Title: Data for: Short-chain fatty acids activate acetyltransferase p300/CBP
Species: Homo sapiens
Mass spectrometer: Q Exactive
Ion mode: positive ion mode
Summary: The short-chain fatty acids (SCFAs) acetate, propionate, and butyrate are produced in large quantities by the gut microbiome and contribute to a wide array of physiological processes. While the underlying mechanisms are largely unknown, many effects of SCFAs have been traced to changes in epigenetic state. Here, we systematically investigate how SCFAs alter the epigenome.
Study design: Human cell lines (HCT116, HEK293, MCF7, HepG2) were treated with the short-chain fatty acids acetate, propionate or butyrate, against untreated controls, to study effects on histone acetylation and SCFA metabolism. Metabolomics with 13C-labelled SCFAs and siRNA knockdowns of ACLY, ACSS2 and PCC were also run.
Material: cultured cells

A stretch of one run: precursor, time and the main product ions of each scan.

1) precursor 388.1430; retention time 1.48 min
112.022 Th / 751
275.948 Th / 999
276.951 Th / 181
277.943 Th / 112

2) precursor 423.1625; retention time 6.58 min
145.077 Th / 999
146.080 Th / 107
279.094 Th / 227

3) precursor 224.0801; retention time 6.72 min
92.048 Th / 31
111.014 Th / 318
113.010 Th / 217
222.024 Th / 178
224.080 Th / 999

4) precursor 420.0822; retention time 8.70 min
219.057 Th / 72
249.031 Th / 120
297.050 Th / 40
309.068 Th / 999
310.072 Th / 169
420.082 Th / 206

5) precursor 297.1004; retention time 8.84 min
92.048 Th / 28
157.050 Th / 218
158.053 Th / 163
159.054 Th / 52
211.059 Th / 402
225.074 Th / 205
270.103 Th / 224
271.080 Th / 327
271.111 Th / 554
272.119 Th / 165
295.089 Th / 210
297.100 Th / 999

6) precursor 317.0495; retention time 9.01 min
71.889 Th / 51
81.963 Th / 59
83.980 Th / 63
92.049 Th / 59
172.885 Th / 64
180.995 Th / 59
273.103 Th / 999
274.106 Th / 620
315.111 Th / 54

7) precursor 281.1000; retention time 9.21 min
219.058 Th / 115
279.094 Th / 999
281.100 Th / 89

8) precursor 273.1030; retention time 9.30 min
272.095 Th / 5
272.119 Th / 233
273.072 Th / 7
273.103 Th / 999

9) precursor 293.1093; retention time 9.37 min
157.050 Th / 999
158.053 Th / 44
203.092 Th / 105
293.109 Th / 896

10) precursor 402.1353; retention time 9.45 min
128.051 Th / 12
130.066 Th / 7
146.061 Th / 23
202.217 Th / 27
386.129 Th / 7
400.144 Th / 44
400.165 Th / 9
402.136 Th / 999

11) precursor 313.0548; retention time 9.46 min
59.061 Th / 28
219.058 Th / 27
235.007 Th / 8
253.019 Th / 94
254.022 Th / 11
255.015 Th / 20
273.103 Th / 40
297.114 Th / 12
313.055 Th / 999

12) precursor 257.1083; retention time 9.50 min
186.067 Th / 390
187.070 Th / 58
257.108 Th / 999
